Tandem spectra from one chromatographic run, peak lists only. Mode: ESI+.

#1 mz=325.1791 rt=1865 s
> 128.1410; 4
> 156.1439; 6
> 212.1835; 5
> 226.2367; 5
> 240.2389; 6
> 241.2057; 5
> 254.2724; 8
> 255.3055; 4
> 289.2635; 46
> 290.2566; 26
> 307.2564; 100
> 308.2784; 57

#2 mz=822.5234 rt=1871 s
> 184.0216; 13
> 341.3238; 6
> 431.2632; 4
> 556.2692; 4
> 663.6304; 6
> 681.5762; 100
> 698.5619; 21
> 699.5198; 8
> 708.2896; 5
> 724.5155; 6
> 763.4847; 10
> 779.4301; 13
> 786.5247; 8
> 804.5369; 50
> 805.5039; 5
> 822.5155; 73

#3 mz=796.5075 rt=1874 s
> 183.9834; 5
> 333.1287; 9
> 341.3025; 5
> 456.2694; 4
> 474.2790; 5
> 476.9291; 7
> 508.9262; 4
> 512.2343; 18
> 530.2334; 7
> 533.2211; 6
> 540.4178; 6
> 610.0579; 5
> 612.6095; 5
> 613.7363; 8
> 616.4382; 5
> 629.5370; 4
> 636.8957; 6
> 655.4873; 63
> 698.6338; 13
> 735.4646; 5
> 737.4801; 16
> 753.4042; 5
> 754.5500; 6
> 760.5277; 10
> 778.5106; 89
> 779.7776; 4
> 796.5131; 100

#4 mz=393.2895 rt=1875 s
> 128.1066; 5
> 149.0231; 34
> 150.0265; 34
> 151.0279; 13
> 219.1740; 13
> 295.3190; 8
> 305.2953; 10
> 375.3729; 100

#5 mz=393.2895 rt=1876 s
> 149.0404; 6
> 149.9955; 10
> 219.1838; 6
> 280.1957; 11
> 281.1687; 19
> 336.9308; 4
> 375.3181; 100
> 376.2535; 6

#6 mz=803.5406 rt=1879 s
> 463.1717; 4
> 496.2913; 3
> 517.2964; 3
> 518.1758; 3
> 519.3583; 5
> 521.2426; 4
> 563.3145; 3
> 615.6417; 3
> 618.5900; 3
> 636.8848; 3
> 649.7542; 3
> 657.1776; 3
> 662.3807; 21
> 678.3933; 3
> 679.8799; 18
> 705.6896; 10
> 716.6848; 3
> 720.2986; 3
> 723.6334; 7
> 739.2305; 3
> 751.7295; 4
> 759.4739; 2
> 760.5679; 16
> 765.7168; 4
> 767.4689; 3
> 771.6454; 4
> 779.1539; 4
> 785.5601; 60
> 803.5479; 100

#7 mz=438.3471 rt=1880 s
> 392.2523; 18
> 393.2610; 100
> 420.2770; 18
> 421.2482; 7

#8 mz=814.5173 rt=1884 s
> 95.0855; 4
> 133.0647; 8
> 155.0101; 7
> 161.1327; 5
> 184.0731; 92
> 185.0765; 5
> 199.1114; 10
> 201.0910; 4
> 203.1422; 4
> 206.0730; 5
> 207.9975; 14
> 217.1220; 18
> 231.1369; 8
> 279.1747; 5
> 289.1103; 5
> 289.1794; 7
> 297.1844; 16
> 310.3103; 9
> 315.1948; 46
> 333.2052; 11
> 339.2875; 5
> 341.3044; 100
> 376.2470; 7
> 389.2313; 11
> 395.3146; 17
> 407.2403; 7
> 517.3881; 5
> 629.4092; 6
> 631.4904; 12
> 655.4924; 25
> 673.5039; 68
> 727.3801; 7
> 755.4843; 5
> 778.5045; 5
> 796.5052; 5
> 814.5244; 8

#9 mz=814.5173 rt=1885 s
> 183.9618; 5
> 465.2419; 13
> 475.0920; 6
> 482.1499; 6
> 517.3286; 4
> 531.3248; 9
> 547.2233; 5
> 548.3109; 15
> 592.0105; 5
> 618.3884; 4
> 629.5383; 9
> 647.4385; 7
> 655.5620; 11
> 673.5042; 83
> 716.5334; 16
> 726.6818; 7
> 727.4956; 100
> 735.4633; 5
> 754.8074; 19
> 755.5833; 22
> 770.4702; 6
> 771.5480; 21
> 778.5634; 15
> 796.5562; 82
> 797.5712; 4

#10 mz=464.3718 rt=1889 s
> 105.0272; 15
> 126.0224; 26
> 128.0170; 24
> 135.9165; 17
> 148.8654; 16
> 171.1383; 100
> 200.1644; 30
> 207.0571; 15
> 209.8245; 16
> 213.1967; 15
> 226.0819; 19
> 292.3016; 39
> 298.8260; 15
> 307.1472; 16
> 310.3130; 31
> 347.3186; 18
> 376.7153; 20
> 445.4055; 21
> 446.3191; 34
> 447.6761; 18

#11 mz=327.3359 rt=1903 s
> 98.9843; 100
> 133.0856; 5
> 153.9501; 5
> 164.9213; 8
> 174.9920; 29
> 215.0703; 6
> 233.0354; 11
> 255.1956; 8
> 258.0573; 5
> 268.1903; 5
> 273.2076; 6
> 309.2157; 5

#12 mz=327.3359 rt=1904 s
> 174.9975; 5
> 211.2280; 6
> 221.0790; 4
> 227.1235; 5
> 251.0212; 100
> 255.2658; 7
> 267.2804; 9
> 281.2319; 22
> 285.2304; 4
> 309.1904; 26

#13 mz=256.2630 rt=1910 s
> 71.0944; 12
> 74.0551; 5
> 114.1186; 12
> 116.1369; 29
> 130.1431; 21
> 138.1099; 13
> 139.1198; 22
> 152.1133; 20
> 170.0986; 12
> 172.2083; 10
> 198.1821; 13
> 200.2224; 13
> 210.1646; 22
> 214.1680; 40
> 220.2349; 100
> 226.1461; 12
> 237.1201; 17
> 238.1936; 71
> 239.1264; 83
> 241.2348; 22

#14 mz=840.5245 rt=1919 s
> 184.0732; 100
> 207.9978; 24
> 294.3155; 5
> 341.3045; 24
> 655.5628; 5
> 657.5101; 5
> 681.5079; 11
> 699.5147; 20
> 781.4236; 7

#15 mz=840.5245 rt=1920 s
> 183.9775; 4
> 655.5879; 19
> 681.5254; 12
> 699.4873; 50
> 753.5934; 7
> 779.6002; 6
> 781.4915; 25
> 797.5719; 19
> 804.4940; 30
> 822.5488; 100

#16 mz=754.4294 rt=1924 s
> 205.9626; 6
> 223.1133; 19
> 264.0340; 5
> 312.3665; 5
> 341.4163; 5
> 363.1922; 15
> 443.1531; 21
> 448.3102; 7
> 461.1871; 11
> 466.4739; 6
> 487.4313; 5
> 532.3822; 17
> 613.5178; 32
> 630.8522; 4
> 631.5026; 64
> 633.5845; 4
> 655.6655; 12
> 656.6202; 7
> 694.5504; 7
> 695.5706; 12
> 710.5476; 5
> 711.4546; 100
> 712.3428; 6
> 718.5524; 6
> 735.6902; 11
> 736.5006; 19
> 737.5530; 19

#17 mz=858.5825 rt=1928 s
> 183.9870; 18
> 207.9927; 5
> 524.3992; 7
> 651.6415; 12
> 673.5470; 61
> 702.5045; 20
> 717.5581; 7
> 718.4673; 15
> 760.6019; 8
> 771.6301; 29
> 815.5487; 7
> 822.5912; 27
> 840.5607; 100
> 841.4938; 5

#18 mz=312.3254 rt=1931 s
> 114.0216; 10
> 139.0201; 6
> 144.1811; 8
> 158.0536; 5
> 171.9354; 8
> 213.2326; 7
> 229.9831; 9
> 239.1360; 8
> 242.2210; 9
> 247.2500; 4
> 252.3072; 5
> 253.1021; 10
> 254.1125; 10
> 256.2432; 7
> 266.1561; 9
> 276.2955; 19
> 277.2924; 14
> 292.1714; 4
> 294.2840; 100
> 295.2705; 66

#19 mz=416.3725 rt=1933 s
> 150.1172; 5
> 167.1191; 7
> 184.0948; 5
> 193.1232; 6
> 213.0370; 9
> 221.0407; 4
> 226.0280; 7
> 227.1577; 10
> 229.2018; 4
> 233.2786; 5
> 258.0667; 3
> 259.0219; 3
> 262.2422; 7
> 270.6970; 12
> 292.8562; 8
> 302.1168; 3
> 317.7921; 7
> 324.3676; 6
> 331.0400; 5
> 333.7355; 12
> 343.3840; 2
> 348.2673; 3
> 356.8271; 4
> 358.3416; 20
> 377.8138; 2
> 379.2635; 6
> 399.3900; 32
> 400.1902; 8
> 401.0563; 2
> 412.0827; 13
> 416.3781; 100

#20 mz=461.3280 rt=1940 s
> 205.9851; 5
> 208.0453; 8
> 322.2906; 34
> 360.2218; 9
> 378.2457; 24
> 443.3467; 76
> 444.2758; 100

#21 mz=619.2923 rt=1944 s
> 361.2062; 8
> 417.2617; 13
> 473.2585; 5
> 507.2064; 10
> 563.2116; 66
> 589.3312; 100

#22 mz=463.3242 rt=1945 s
> 142.0233; 5
> 170.0967; 5
> 181.0595; 11
> 184.1122; 7
> 193.0593; 6
> 206.0734; 4
> 207.0764; 4
> 208.0702; 28
> 210.0859; 13
> 222.0858; 8
> 322.3110; 54
> 323.3143; 11
> 324.3174; 5
> 362.2428; 16
> 379.2596; 16
> 380.2533; 100
> 418.3058; 6
> 444.3234; 7
> 445.3155; 54
> 446.3011; 69
> 463.3280; 38

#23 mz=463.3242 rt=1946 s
> 208.0656; 5
> 210.0576; 5
> 322.3358; 25
> 323.3517; 13
> 362.2800; 6
> 379.2974; 9
> 380.2910; 18
> 444.3845; 31
> 445.3553; 100
> 446.2674; 72
> 463.3258; 8

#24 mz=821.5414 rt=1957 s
> 184.0731; 100
> 185.0768; 13
> 384.1526; 7
> 385.1551; 5
> 603.3229; 5
> 680.4938; 4

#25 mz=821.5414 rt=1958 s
> 183.9486; 58
> 184.9751; 13
> 384.2043; 35
> 385.1750; 17
> 413.1770; 4
> 414.2643; 4
> 429.2914; 4
> 432.3370; 4
> 479.4079; 4
> 532.2791; 4
> 553.3514; 4
> 602.3145; 59
> 603.3832; 100
> 615.6882; 5
> 651.3555; 5
> 662.4879; 5
> 677.4976; 4
> 679.5225; 9
> 680.5470; 44
> 681.4110; 11
> 697.4945; 29
> 698.5757; 31
> 723.5049; 19
> 725.3712; 4
> 741.2855; 4
> 760.5129; 4
> 762.6449; 13
> 763.3716; 9
> 777.5111; 6
> 778.4612; 90
> 779.6986; 4
> 781.2627; 5
> 785.4838; 32
> 789.4485; 4
> 794.0717; 9
> 803.4974; 78

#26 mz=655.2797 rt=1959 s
> 167.0271; 17
> 185.1983; 37
> 205.1198; 25
> 259.2116; 17
> 279.1031; 31
> 283.2885; 41
> 297.2859; 77
> 314.7664; 18
> 333.3018; 21
> 341.3874; 99
> 350.2144; 51
> 371.3437; 100
> 386.1122; 21
> 387.7258; 48
> 391.1839; 20
> 392.1313; 39
> 409.2390; 29
> 437.3347; 46
> 448.3416; 64
> 449.1917; 84
> 456.7341; 27
> 514.4627; 28
> 521.4539; 21
> 531.4632; 29
> 581.1679; 28
> 591.6854; 42
> 593.3405; 43
> 594.6263; 50
> 599.3247; 100
> 611.6646; 23
> 618.5975; 84
> 624.6009; 59
> 626.3688; 57
> 636.5461; 23
> 637.2663; 31
> 639.1331; 50

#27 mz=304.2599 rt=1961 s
> 67.8954; 5
> 108.1062; 5
> 137.0553; 15
> 162.9473; 6
> 193.1465; 7
> 207.1488; 9
> 220.1982; 4
> 231.1495; 18
> 232.2045; 7
> 234.2785; 6
> 242.9664; 3
> 246.2345; 20
> 247.1911; 12
> 248.0583; 4
> 251.1241; 9
> 259.8649; 7
> 286.0258; 70
> 287.3074; 72
> 304.2582; 100

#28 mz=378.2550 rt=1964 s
> 121.0992; 10
> 138.0349; 18
> 166.0262; 17
> 168.0948; 58
> 213.1618; 69
> 244.9768; 15
> 265.9105; 28
> 292.7483; 10
> 319.3450; 22
> 320.3208; 51
> 342.2457; 44
> 350.2907; 100
> 359.2841; 19
> 360.2530; 53

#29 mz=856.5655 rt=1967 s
> 183.9697; 46
> 341.3545; 13
> 392.2749; 6
> 464.2436; 5
> 482.2474; 9
> 524.5566; 5
> 572.3158; 4
> 590.5150; 5
> 604.4814; 4
> 655.7770; 4
> 671.5687; 5
> 697.5480; 9
> 715.5259; 25
> 716.3724; 4
> 730.4130; 4
> 769.4338; 61
> 770.4774; 8
> 771.6261; 5
> 797.5142; 4
> 812.7103; 6
> 813.5455; 23
> 820.5261; 14
> 837.5300; 4
> 838.5587; 100
> 839.5099; 9

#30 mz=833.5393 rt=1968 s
> 592.2415; 91
> 648.3474; 100
> 649.1971; 5
> 691.9491; 4
> 692.5634; 12
> 701.9771; 4
> 703.7571; 5
> 704.4268; 33
> 709.6151; 4
> 710.6536; 4
> 735.6136; 7
> 746.5098; 12
> 774.5769; 8
> 790.4713; 7
> 797.5104; 8
> 815.5387; 32
> 816.3816; 4
> 833.5374; 42

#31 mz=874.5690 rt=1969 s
> 184.0180; 8
> 506.4119; 8
> 524.3661; 22
> 622.4022; 5
> 647.4259; 5
> 678.5669; 19
> 688.4823; 13
> 689.5807; 54
> 690.5592; 7
> 715.5769; 4
> 733.5492; 11
> 742.4454; 4
> 746.5297; 45
> 760.4833; 19
> 786.8245; 6
> 787.5581; 27
> 814.9576; 8
> 815.7336; 17
> 816.5206; 7
> 831.6218; 10
> 838.6058; 18
> 842.4703; 5
> 856.5967; 100
> 857.5112; 9

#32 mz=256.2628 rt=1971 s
> 88.0987; 44
> 107.1428; 8
> 123.0842; 6
> 130.1256; 22
> 156.1725; 7
> 157.0673; 8
> 169.1018; 7
> 172.2175; 21
> 179.1407; 9
> 179.8416; 7
> 188.2267; 8
> 195.0706; 9
> 196.1979; 5
> 198.1159; 4
> 202.1683; 20
> 203.2242; 6
> 210.9984; 7
> 219.1401; 6
> 220.2048; 21
> 221.1958; 61
> 238.2435; 85
> 239.2634; 100

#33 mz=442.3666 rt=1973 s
> 175.1073; 9
> 184.0928; 7
> 189.0630; 4
> 235.0032; 6
> 268.9799; 8
> 285.0254; 5
> 288.2830; 4
> 309.2255; 6
> 313.2375; 6
> 314.2802; 5
> 322.3185; 4
> 329.1717; 6
> 330.2565; 4
> 331.2543; 8
> 335.2084; 6
> 356.8625; 9
> 365.3819; 5
> 367.2580; 6
> 370.9423; 5
> 371.9193; 6
> 379.3164; 4
> 382.4264; 6
> 383.2082; 5
> 397.4018; 25
> 400.1774; 5
> 424.3439; 100
> 425.2977; 26
> 426.2623; 19
> 435.9170; 7

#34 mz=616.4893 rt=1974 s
> 334.2134; 100
> 599.3694; 9

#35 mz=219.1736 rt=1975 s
> 123.1627; 15
> 134.1322; 8
> 157.0460; 9
> 163.1079; 100
> 173.1965; 9
> 177.1825; 7
> 187.1078; 16
> 201.1201; 11
> 203.0748; 16

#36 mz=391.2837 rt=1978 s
> 113.0715; 31
> 148.9594; 98
> 167.0565; 15
> 261.2301; 17
> 279.1133; 100
> 373.2805; 7

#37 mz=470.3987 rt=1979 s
> 137.0229; 43
> 150.0465; 45
> 165.1884; 41
> 190.8483; 41
> 227.2062; 41
> 231.0741; 41
> 251.1385; 100
> 252.1409; 60
> 324.0428; 41
> 327.0952; 44
> 415.2644; 45
> 421.2208; 47
> 431.6696; 50
> 457.0927; 42

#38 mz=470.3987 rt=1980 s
> 228.1722; 9
> 242.1275; 6
> 245.1183; 14
> 248.2085; 6
> 249.2038; 10
> 251.0925; 6
> 252.0793; 39
> 262.2776; 6
> 270.2535; 9
> 289.1431; 6
> 296.0812; 6
> 299.2682; 8
> 318.3958; 12
> 325.1436; 18
> 341.3533; 5
> 344.1447; 6
> 351.4319; 5
> 361.3116; 9
> 365.3071; 12
> 369.3205; 9
> 377.2396; 10
> 380.2803; 14
> 382.2329; 12
> 396.1760; 9
> 398.3679; 8
> 404.0255; 13
> 407.3442; 32
> 409.8770; 11
> 410.7270; 16
> 411.6527; 7
> 414.1188; 12
> 425.3745; 37
> 435.2279; 11
> 452.4072; 100
> 453.4145; 42
> 461.8158; 9

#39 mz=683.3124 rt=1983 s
> 195.0446; 10
> 225.1736; 14
> 269.2157; 18
> 323.3044; 10
> 341.2636; 20
> 343.1915; 14
> 349.2200; 20
> 378.2752; 7
> 381.0174; 7
> 383.2842; 13
> 399.7589; 18
> 414.3789; 8
> 451.4290; 24
> 472.7977; 19
> 476.3695; 12
> 498.4943; 29
> 513.3000; 32
> 517.3292; 7
> 536.4407; 19
> 542.4535; 20
> 562.2843; 30
> 580.3735; 14
> 582.7674; 8
> 583.6094; 13
> 584.5821; 69
> 597.3709; 11
> 602.3911; 11
> 609.5855; 33
> 621.2148; 32
> 624.1946; 25
> 638.2488; 17
> 647.8655; 9
> 654.6247; 26
> 664.4774; 29
> 665.3700; 100
> 665.9995; 17

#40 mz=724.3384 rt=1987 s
> 285.1835; 11
> 328.2177; 20
> 335.2218; 6
> 342.1588; 7
> 359.2279; 7
> 360.1223; 12
> 383.2714; 11
> 390.3632; 21
> 437.3988; 15
> 438.4468; 6
> 441.1953; 25
> 449.2845; 7
> 454.0292; 9
> 458.1913; 8
> 486.2010; 12
> 496.1472; 6
> 541.2384; 7
> 569.5594; 7
> 574.3260; 8
> 582.4597; 12
> 583.5464; 8
> 600.5934; 7
> 603.6455; 34
> 609.6232; 8
> 618.5619; 6
> 625.5924; 100
> 649.4801; 8
> 650.5778; 7
> 665.6838; 14
> 668.3474; 9
> 678.4302; 19
> 680.4653; 16
> 691.6642; 6
> 705.6414; 18
> 706.7902; 30
> 707.6705; 10

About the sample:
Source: Mus musculus
MS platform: LTQ Orbitrap Velos
Extract: MPLEx chloroform/methanol, lipid phase
Time: 6 days
Material: brain cortex
Method: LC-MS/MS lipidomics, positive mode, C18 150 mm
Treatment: West Nile virus E218A mutant
Strain: C57BL/6J
Project: Mouse cortex lipidome response to West Nile Virus
Accession: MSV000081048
